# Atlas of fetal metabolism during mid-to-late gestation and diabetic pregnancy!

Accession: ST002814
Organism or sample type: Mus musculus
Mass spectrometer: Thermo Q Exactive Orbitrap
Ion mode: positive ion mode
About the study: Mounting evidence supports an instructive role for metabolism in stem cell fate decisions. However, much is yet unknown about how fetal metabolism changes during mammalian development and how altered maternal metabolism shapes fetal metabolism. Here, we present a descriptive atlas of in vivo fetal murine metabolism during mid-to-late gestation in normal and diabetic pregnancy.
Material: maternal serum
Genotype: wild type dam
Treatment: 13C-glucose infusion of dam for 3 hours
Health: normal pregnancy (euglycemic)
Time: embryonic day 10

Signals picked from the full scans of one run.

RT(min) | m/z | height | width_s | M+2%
5.05 | 262.1277 | 2.8e4 | 34 | -
5.05 | 189.0671 | 1.8e4 | 19 | -
5.10 | 393.1757 | 1.6e5 | 19 | 18
5.10 | 150.0373 | 1.5e5 | 31 | -
5.10 | 150.1061 | 1.4e5 | 22 | -
5.10 | 134.1001 | 1.1e5 | 16 | -
5.10 | 134.1583 | 1.0e5 | 34 | -
5.10 | 134.1334 | 9.5e4 | 25 | -
5.10 | 206.0942 | 8.5e4 | 28 | -
5.10 | 375.2015 | 6.7e4 | 22 | -
5.10 | 192.0967 | 4.2e4 | 31 | -
5.10 | 818.2675 | 3.9e4 | 22 | -
5.10 | 143.0724 | 3.7e4 | 22 | -
5.10 | 251.1958 | 2.8e4 | 19 | -
5.10 | 142.0648 | 2.7e4 | 19 | -
5.10 | 160.0754 | 2.4e4 | 25 | -
5.10 | 319.1141 | 2.3e4 | 25 | -
5.10 | 217.1178 | 2.3e4 | 22 | -
5.15 | 139.0498 | 2.8e5 | 10 | -
5.15 | 144.0805 | 2.3e5 | 28 | -
5.15 | 159.0913 | 1.7e5 | 28 | -
5.15 | 170.0597 | 1.3e5 | 22 | -
5.15 | 674.2119 | 1.2e5 | 37 | -
5.15 | 134.0758 | 1.2e5 | 19 | -
5.15 | 75.1336 | 9.8e4 | 34 | -
5.15 | 308.1594 | 6.8e4 | 22 | -
5.15 | 164.0914 | 4.9e4 | 69 | -
5.15 | 98.0966 | 4.4e4 | 28 | -
5.15 | 155.0447 | 4.2e4 | 40 | -
5.15 | 473.1768 | 4.1e4 | 16 | -
5.15 | 427.1228 | 4.0e4 | 12 | -
5.15 | 75.2451 | 3.5e4 | 34 | -
5.15 | 336.1914 | 2.8e4 | 19 | -
5.15 | 102.0915 | 2.6e4 | 87 | -
5.15 | 173.1362 | 2.2e4 | 53 | -
5.21 | 116.1071 | 2.3e5 | 31 | -
5.21 | 361.1452 | 2.0e5 | 34 | -
5.21 | 280.1382 | 1.5e5 | 40 | 20
5.21 | 119.0161 | 1.3e5 | 25 | -
5.21 | 150.0791 | 1.2e5 | 34 | -
5.21 | 136.0424 | 1.2e5 | 25 | -
5.21 | 118.0654 | 1.2e5 | 28 | -
5.21 | 205.0869 | 1.1e5 | 28 | -
5.21 | 205.0664 | 8.5e4 | 22 | -
5.21 | 327.0069 | 6.0e4 | 53 | -
5.21 | 172.0601 | 5.3e4 | 31 | -
5.21 | 443.2276 | 4.8e4 | 28 | -
5.21 | 130.0644 | 4.2e4 | 28 | -
5.21 | 188.1380 | 4.0e4 | 25 | -
5.21 | 286.1584 | 3.6e4 | 37 | -
5.21 | 426.1859 | 3.3e4 | 16 | -
5.21 | 762.2434 | 3.1e4 | 25 | -
5.21 | 178.1070 | 2.9e4 | 19 | -
5.21 | 278.1703 | 2.7e4 | 13 | -
5.21 | 223.0956 | 2.2e4 | 31 | -
5.21 | 283.1485 | 2.1e4 | 28 | -
5.26 | 329.0944 | 3.1e5 | 19 | -
5.26 | 201.0866 | 2.6e5 | 28 | -
5.26 | 218.1130 | 1.3e5 | 25 | -
5.26 | 134.1348 | 1.2e5 | 28 | -
5.26 | 129.0657 | 1.1e5 | 31 | -
5.26 | 134.0773 | 8.6e4 | 22 | -
5.26 | 213.1226 | 6.7e4 | 53 | -
5.26 | 201.0405 | 5.4e4 | 18 | -
5.26 | 188.0978 | 3.8e4 | 28 | -
5.26 | 135.1144 | 3.6e4 | 25 | -
5.26 | 134.0964 | 3.3e4 | 25 | -
5.26 | 351.1655 | 3.0e4 | 12 | -
5.26 | 176.1278 | 3.0e4 | 75 | -
5.26 | 342.2015 | 2.7e4 | 56 | -
5.26 | 184.0602 | 2.2e4 | 25 | -
5.26 | 93.1328 | 1.8e4 | 15 | -
5.26 | 136.0615 | 1.7e4 | 31 | -
5.31 | 159.0761 | 2.3e5 | 25 | -
5.31 | 263.1229 | 2.0e5 | 19 | -
5.31 | 261.0838 | 1.8e5 | 19 | -
5.31 | 157.0604 | 1.7e5 | 25 | -
5.31 | 132.0654 | 1.6e5 | 28 | -
5.31 | 483.1180 | 1.1e5 | 19 | -
5.31 | 152.0470 | 1.0e5 | 195 | -
5.31 | 162.1120 | 7.1e4 | 34 | -
5.31 | 301.0104 | 5.2e4 | 40 | -
5.31 | 509.1143 | 5.1e4 | 19 | -
5.31 | 367.1498 | 4.7e4 | 22 | -
5.31 | 112.0870 | 4.7e4 | 235 | -
5.31 | 616.2265 | 4.5e4 | 19 | -
5.31 | 205.0813 | 4.3e4 | 28 | -
5.31 | 184.0713 | 3.8e4 | 25 | -
5.31 | 205.1374 | 3.6e4 | 22 | -
5.31 | 854.1749 | 3.5e4 | 34 | -
5.31 | 836.2058 | 3.4e4 | 25 | -
5.31 | 527.0515 | 3.4e4 | 31 | -
5.31 | 186.0758 | 3.4e4 | 34 | -
5.31 | 131.0814 | 3.3e4 | 18 | -
5.31 | 538.0945 | 2.6e4 | 31 | -
5.31 | 199.0631 | 2.5e4 | 22 | -
5.31 | 182.0479 | 2.4e4 | 15 | -
5.31 | 217.1793 | 2.3e4 | 40 | -
5.31 | 117.0563 | 2.2e4 | 16 | -
5.31 | 252.1435 | 2.0e4 | 19 | -
5.31 | 201.0912 | 1.9e4 | 15 | -
5.36 | 434.1206 | 3.3e5 | 34 | -
5.36 | 307.1126 | 2.6e5 | 18 | -
5.36 | 315.1574 | 2.2e5 | 44 | -
5.36 | 261.1437 | 1.6e5 | 31 | -
5.36 | 114.0550 | 1.4e5 | 28 | -
5.36 | 239.0074 | 1.3e5 | 31 | -
5.36 | 409.0820 | 7.3e4 | 22 | -
5.36 | 613.1716 | 7.1e4 | 15 | -
5.36 | 623.1245 | 7.0e4 | 22 | -
5.36 | 295.1281 | 6.7e4 | 25 | -
5.36 | 501.0552 | 6.3e4 | 25 | -
5.36 | 232.0939 | 5.9e4 | 18 | -
5.36 | 455.1790 | 5.5e4 | 34 | -
5.36 | 322.0515 | 5.4e4 | 28 | -
5.36 | 412.1387 | 4.5e4 | 22 | -
5.36 | 137.0805 | 4.4e4 | 28 | -
5.36 | 154.0495 | 4.3e4 | 22 | -
5.36 | 160.0602 | 4.2e4 | 31 | -
5.36 | 101.0599 | 4.2e4 | 31 | -
5.36 | 244.0746 | 3.6e4 | 19 | -
5.36 | 191.1103 | 3.6e4 | 34 | -
5.36 | 410.1228 | 3.6e4 | 12 | -
5.36 | 246.1092 | 3.6e4 | 15 | -
5.36 | 231.0971 | 3.5e4 | 25 | -
5.36 | 287.0146 | 3.0e4 | 22 | -
5.36 | 359.1836 | 2.9e4 | 22 | -
5.36 | 306.1651 | 2.9e4 | 19 | -
5.36 | 656.1460 | 2.8e4 | 28 | -
5.36 | 639.0891 | 2.8e4 | 12 | -
5.36 | 195.1054 | 2.8e4 | 43 | -
5.36 | 171.1375 | 2.7e4 | 62 | -
5.36 | 633.2009 | 2.6e4 | 62 | -
5.36 | 212.1639 | 2.6e4 | 110 | -
5.36 | 774.2440 | 2.6e4 | 22 | -
5.36 | 450.0946 | 2.5e4 | 31 | -
5.36 | 512.1643 | 2.5e4 | 18 | -
5.36 | 224.1851 | 2.4e4 | 88 | -
5.36 | 232.1174 | 2.3e4 | 28 | -
5.36 | 143.1064 | 2.1e4 | 85 | -
5.36 | 430.0668 | 2.1e4 | 19 | -
5.41 | 188.1277 | 3.2e5 | 28 | -
5.41 | 444.1363 | 2.2e5 | 22 | -
5.41 | 348.1407 | 1.6e5 | 22 | -
5.41 | 371.1566 | 1.4e5 | 28 | -
5.41 | 279.0287 | 1.4e5 | 25 | -
5.41 | 212.0137 | 1.3e5 | 47 | -
5.41 | 645.1049 | 9.9e4 | 28 | -
5.41 | 201.0423 | 9.1e4 | 22 | -
5.41 | 445.0597 | 8.8e4 | 34 | -
5.41 | 119.0702 | 8.0e4 | 25 | -
5.41 | 431.0636 | 7.9e4 | 25 | -
5.41 | 174.0757 | 7.6e4 | 31 | -
5.41 | 194.0478 | 5.5e4 | 34 | -
5.41 | 631.1086 | 5.4e4 | 19 | -
5.41 | 216.1225 | 5.0e4 | 34 | -
5.41 | 90.6905 | 4.8e4 | 28 | -
5.41 | 439.0522 | 4.3e4 | 25 | -
5.41 | 212.1372 | 4.3e4 | 47 | -
5.41 | 654.3299 | 4.1e4 | 94 | -
5.41 | 82.9891 | 3.8e4 | 25 | -
5.41 | 165.0308 | 3.6e4 | 22 | -
5.41 | 181.0855 | 3.2e4 | 28 | -
5.41 | 919.2821 | 3.1e4 | 19 | -
5.41 | 382.0920 | 3.0e4 | 15 | -
5.41 | 237.1955 | 3.0e4 | 259 | -
5.41 | 104.0821 | 2.4e4 | 28 | -
5.41 | 238.1278 | 2.3e4 | 37 | -
5.41 | 642.1510 | 1.8e4 | 12 | -
5.46 | 185.1644 | 1.6e5 | 31 | -
5.46 | 212.0805 | 6.6e4 | 28 | -
5.46 | 706.1137 | 5.5e4 | 15 | -
5.46 | 509.0409 | 3.5e4 | 25 | -
5.46 | 228.1953 | 3.2e4 | 104 | -
5.46 | 130.0610 | 2.5e4 | 25 | -
5.46 | 634.1647 | 2.5e4 | 21 | -
5.46 | 104.0591 | 2.4e4 | 28 | -
5.51 | 282.1188 | 2.3e5 | 25 | -
5.51 | 396.1073 | 1.7e5 | 22 | -
5.51 | 222.0966 | 1.4e5 | 34 | -
5.51 | 212.0632 | 1.4e5 | 22 | -
5.51 | 212.1772 | 1.3e5 | 28 | -
5.51 | 166.1070 | 1.3e5 | 28 | -
5.51 | 259.0528 | 1.1e5 | 28 | -
5.51 | 182.1019 | 9.4e4 | 28 | -
5.51 | 399.3569 | 9.0e4 | 31 | -
5.51 | 518.1750 | 8.0e4 | 15 | -
5.51 | 158.0444 | 7.6e4 | 28 | -
5.51 | 814.2239 | 7.1e4 | 28 | -
5.51 | 159.1124 | 6.6e4 | 47 | -
5.51 | 529.2174 | 6.6e4 | 19 | -
5.51 | 526.1601 | 6.6e4 | 16 | -
5.51 | 201.0230 | 5.8e4 | 25 | -
5.51 | 435.1241 | 4.9e4 | 37 | -
5.51 | 228.1223 | 4.5e4 | 47 | -
5.51 | 276.1547 | 4.4e4 | 16 | -
5.51 | 146.0267 | 4.4e4 | 107 | -
5.51 | 245.0761 | 4.4e4 | 31 | -
5.51 | 506.0695 | 4.3e4 | 25 | -
5.51 | 278.1227 | 4.2e4 | 28 | -
5.51 | 604.3741 | 4.0e4 | 25 | -
5.51 | 244.1173 | 3.8e4 | 50 | -
5.51 | 304.1746 | 3.5e4 | 37 | -
5.51 | 728.0954 | 3.4e4 | 19 | -
5.51 | 316.1747 | 3.1e4 | 62 | -
5.51 | 711.1095 | 2.7e4 | 12 | -
5.51 | 421.1073 | 2.7e4 | 13 | -
5.51 | 145.0968 | 2.6e4 | 28 | -
5.51 | 733.0904 | 2.5e4 | 13 | -
5.51 | 408.0863 | 2.3e4 | 15 | -
5.51 | 320.1695 | 2.2e4 | 16 | -
5.51 | 420.1244 | 2.2e4 | 15 | -
5.51 | 810.5969 | 1.9e4 | 22 | -
5.56 | 118.1195 | 2.8e5 | 22 | -
5.56 | 118.0715 | 2.8e5 | 34 | -
5.56 | 118.0896 | 2.1e5 | 25 | -
5.56 | 356.2167 | 2.0e5 | 22 | -
5.56 | 118.0906 | 2.0e5 | 28 | -
5.56 | 212.0597 | 1.6e5 | 40 | -
5.56 | 614.1794 | 1.6e5 | 75 | -
5.56 | 212.0110 | 1.5e5 | 13 | -
5.56 | 292.1493 | 1.4e5 | 19 | -
5.56 | 422.1036 | 1.3e5 | 19 | -
5.56 | 212.1258 | 1.2e5 | 31 | -
5.56 | 212.1742 | 9.2e4 | 31 | -
5.56 | 731.2593 | 8.4e4 | 19 | -
5.56 | 118.0949 | 8.1e4 | 25 | -
5.56 | 130.1589 | 6.2e4 | 31 | -
5.56 | 339.1752 | 5.7e4 | 25 | -
5.56 | 271.0893 | 5.3e4 | 19 | -
5.56 | 282.1536 | 5.1e4 | 19 | -
5.56 | 318.1912 | 4.6e4 | 22 | -
5.56 | 500.0805 | 3.7e4 | 16 | -
5.56 | 116.1435 | 3.1e4 | 19 | -
5.56 | 188.1026 | 2.5e4 | 22 | -
5.56 | 188.0914 | 2.4e4 | 28 | -
5.56 | 104.0422 | 2.3e4 | 28 | -
5.56 | 404.9840 | 2.2e4 | 37 | -
5.56 | 111.0207 | 2.0e4 | 16 | -
5.62 | 147.1124 | 1.8e5 | 34 | -
5.62 | 212.0863 | 1.7e5 | 37 | -
5.62 | 164.0735 | 1.6e5 | 22 | -
5.62 | 657.2009 | 1.2e5 | 72 | -
5.62 | 341.1729 | 9.7e4 | 25 | -
5.62 | 147.0471 | 5.9e4 | 25 | -
5.62 | 212.0809 | 5.8e4 | 16 | -
5.62 | 187.1074 | 3.7e4 | 72 | -
5.62 | 511.0652 | 2.7e4 | 19 | -
5.62 | 278.1338 | 2.1e4 | 13 | -
5.62 | 100.0395 | 1.8e4 | 22 | -
5.67 | 212.0903 | 2.3e5 | 31 | -
5.67 | 336.2004 | 1.1e5 | 16 | -
5.67 | 118.1034 | 1.0e5 | 19 | -
5.67 | 162.0216 | 8.6e4 | 79 | -
5.67 | 81.4721 | 6.5e4 | 25 | -
5.67 | 155.0100 | 5.5e4 | 25 | -
5.67 | 272.0884 | 4.8e4 | 16 | -
5.67 | 745.2535 | 4.5e4 | 25 | -
5.67 | 212.0526 | 4.2e4 | 31 | -
5.67 | 84.0812 | 3.4e4 | 25 | -
5.67 | 352.1700 | 3.0e4 | 16 | -
5.67 | 238.0739 | 2.9e4 | 25 | -
5.67 | 500.2952 | 2.8e4 | 25 | -
5.67 | 528.0511 | 2.4e4 | 16 | -
5.67 | 130.1022 | 2.4e4 | 16 | -
5.67 | 196.0633 | 2.4e4 | 16 | -
5.67 | 172.0365 | 2.3e4 | 28 | -
5.67 | 378.1319 | 2.3e4 | 16 | -
5.72 | 316.1145 | 2.7e5 | 19 | -
5.72 | 194.1019 | 1.7e5 | 31 | -
5.72 | 267.0578 | 1.2e5 | 22 | -
5.72 | 118.1039 | 8.0e4 | 22 | -
5.72 | 240.1083 | 7.1e4 | 28 | -
5.72 | 294.0896 | 6.4e4 | 25 | -
5.72 | 245.0155 | 5.6e4 | 47 | -
5.72 | 180.0320 | 3.8e4 | 66 | -
5.72 | 212.1352 | 3.6e4 | 16 | -
5.72 | 197.0529 | 2.5e4 | 25 | -
5.72 | 428.0990 | 2.5e4 | 16 | -
5.77 | 306.0245 | 1.8e5 | 43 | -
5.77 | 482.1535 | 1.5e5 | 31 | -
5.77 | 224.1122 | 1.4e5 | 56 | -
5.77 | 118.1218 | 6.3e4 | 31 | -
5.77 | 720.2409 | 2.0e4 | 31 | -
5.77 | 141.1131 | 1.7e4 | 44 | -
5.83 | 124.0868 | 1.8e5 | 268 | -
5.83 | 897.4458 | 7.2e4 | 50 | -
5.83 | 227.1382 | 3.8e4 | 31 | -
5.83 | 496.3383 | 3.2e4 | 40 | -
5.83 | 347.0513 | 2.8e4 | 34 | -
5.83 | 300.3083 | 2.6e4 | 22 | -
5.83 | 245.1490 | 2.5e4 | 31 | -
5.83 | 189.1134 | 2.2e4 | 31 | -
5.83 | 320.1596 | 2.1e4 | 13 | -
5.83 | 854.3059 | 2.0e4 | 19 | -
5.83 | 141.0907 | 1.3e4 | 22 | -
5.88 | 311.0204 | 2.1e5 | 37 | 56
5.88 | 250.1389 | 1.6e5 | 19 | -
5.88 | 397.3412 | 9.9e4 | 25 | -
5.88 | 173.0916 | 8.6e4 | 35 | -
5.88 | 315.0160 | 7.9e4 | 37 | -
5.88 | 284.2939 | 6.1e4 | 62 | -
5.88 | 170.0669 | 4.8e4 | 25 | -
5.88 | 602.3583 | 4.5e4 | 19 | -
5.88 | 201.1116 | 4.4e4 | 37 | -
5.88 | 404.2056 | 4.3e4 | 22 | -
5.88 | 337.1595 | 3.9e4 | 34 | -
5.88 | 297.2893 | 2.9e4 | 66 | -
5.88 | 183.1012 | 2.8e4 | 63 | -
5.93 | 192.1590 | 3.1e5 | 41 | -
5.93 | 160.0965 | 1.7e5 | 35 | -
5.93 | 219.1221 | 1.3e5 | 31 | -
5.93 | 236.1485 | 1.3e5 | 34 | -
5.93 | 354.2011 | 8.6e4 | 29 | -
5.93 | 729.2424 | 7.3e4 | 22 | -
5.93 | 334.1845 | 5.2e4 | 31 | -
5.93 | 241.1038 | 5.0e4 | 31 | -
5.93 | 133.0430 | 4.9e4 | 22 | -
5.93 | 81.2481 | 4.6e4 | 22 | -
5.93 | 90.0917 | 4.5e4 | 38 | -
5.93 | 923.6851 | 3.7e4 | 22 | -
5.93 | 187.1437 | 3.5e4 | 28 | -
5.93 | 381.1791 | 3.4e4 | 28 | -
5.93 | 201.1592 | 3.2e4 | 54 | -
5.93 | 276.1257 | 2.7e4 | 28 | -
5.93 | 174.1484 | 2.5e4 | 51 | -
5.93 | 230.1329 | 2.2e4 | 22 | -
5.93 | 226.1187 | 2.1e4 | 19 | -
5.93 | 113.1077 | 1.9e4 | 22 | -
5.93 | 302.1588 | 1.6e4 | 12 | -
5.98 | 748.2279 | 3.0e5 | 29 | 14
5.98 | 117.0677 | 2.9e5 | 22 | -
5.98 | 211.1047 | 9.3e4 | 22 | -
5.98 | 286.1751 | 5.9e4 | 35 | -
5.98 | 309.1468 | 4.8e4 | 25 | -
5.98 | 785.2588 | 3.8e4 | 22 | -
5.98 | 170.1501 | 3.5e4 | 47 | -
5.98 | 160.0341 | 3.3e4 | 25 | -
5.98 | 923.4637 | 3.2e4 | 16 | -
5.98 | 192.0739 | 2.9e4 | 29 | -
5.98 | 209.0683 | 2.1e4 | 32 | -
5.98 | 203.1832 | 2.0e4 | 48 | -
6.03 | 138.0522 | 1.3e5 | 28 | -
6.03 | 117.0761 | 1.2e5 | 25 | -
6.03 | 171.0894 | 5.3e4 | 60 | -
6.03 | 170.1164 | 4.9e4 | 60 | -
6.03 | 297.1437 | 4.4e4 | 16 | -
6.03 | 133.0646 | 3.3e4 | 19 | -
6.03 | 246.0942 | 2.1e4 | 19 | -
6.03 | 116.0465 | 2.1e4 | 25 | -
6.03 | 190.0494 | 2.1e4 | 47 | -
6.03 | 150.1121 | 2.0e4 | 51 | -
6.03 | 217.1177 | 1.8e4 | 25 | -
6.03 | 178.0165 | 1.8e4 | 19 | -
6.08 | 797.2482 | 2.1e5 | 32 | 12
6.08 | 250.0502 | 1.4e5 | 54 | -
6.08 | 116.0392 | 9.9e4 | 29 | -
6.08 | 133.0770 | 7.1e4 | 22 | -
6.08 | 968.8083 | 6.6e4 | 29 | -
6.08 | 968.5858 | 6.1e4 | 19 | -
6.08 | 119.0490 | 5.8e4 | 22 | -
6.08 | 969.0314 | 5.5e4 | 26 | -
6.08 | 123.0439 | 5.2e4 | 29 | -
6.08 | 182.1080 | 5.1e4 | 29 | -
6.08 | 265.1133 | 3.7e4 | 19 | -
6.08 | 290.1588 | 3.6e4 | 25 | -
6.08 | 157.0969 | 3.3e4 | 66 | -
6.08 | 183.0778 | 2.4e4 | 22 | -
6.08 | 734.1441 | 2.0e4 | 28 | -
6.14 | 90.0553 | 2.2e5 | 32 | -
6.14 | 970.3653 | 1.7e5 | 32 | -
6.14 | 204.0626 | 9.0e4 | 22 | -
6.14 | 143.0812 | 7.8e4 | 29 | -
6.14 | 393.1677 | 7.4e4 | 32 | -
6.14 | 968.6940 | 6.8e4 | 35 | -
6.14 | 226.0444 | 6.7e4 | 25 | -
6.14 | 147.0437 | 6.2e4 | 28 | -
6.14 | 219.1333 | 5.9e4 | 35 | -
6.14 | 134.0576 | 5.8e4 | 22 | -
6.14 | 160.1246 | 5.6e4 | 23 | -
6.14 | 969.1434 | 4.3e4 | 51 | -
6.14 | 122.0958 | 4.0e4 | 22 | -
6.14 | 220.0365 | 2.1e4 | 13 | -
6.19 | 161.0917 | 2.9e5 | 26 | -
6.19 | 162.1658 | 1.8e5 | 26 | -
6.19 | 162.0564 | 1.7e5 | 19 | -
6.19 | 970.2541 | 1.4e5 | 35 | -
6.19 | 279.1000 | 1.3e5 | 22 | -
6.19 | 160.1852 | 1.1e5 | 16 | -
6.19 | 254.1226 | 1.1e5 | 32 | -
6.19 | 236.1233 | 1.0e5 | 26 | -
6.19 | 314.1336 | 8.3e4 | 22 | -
6.19 | 133.1006 | 7.2e4 | 25 | -
6.19 | 133.0447 | 6.4e4 | 22 | -
6.19 | 970.0313 | 5.7e4 | 35 | -
6.19 | 182.1450 | 4.8e4 | 29 | -
6.19 | 873.4306 | 4.6e4 | 29 | -
6.19 | 171.0162 | 4.3e4 | 25 | -
6.19 | 182.0556 | 4.2e4 | 19 | -
6.19 | 199.0961 | 3.8e4 | 26 | -
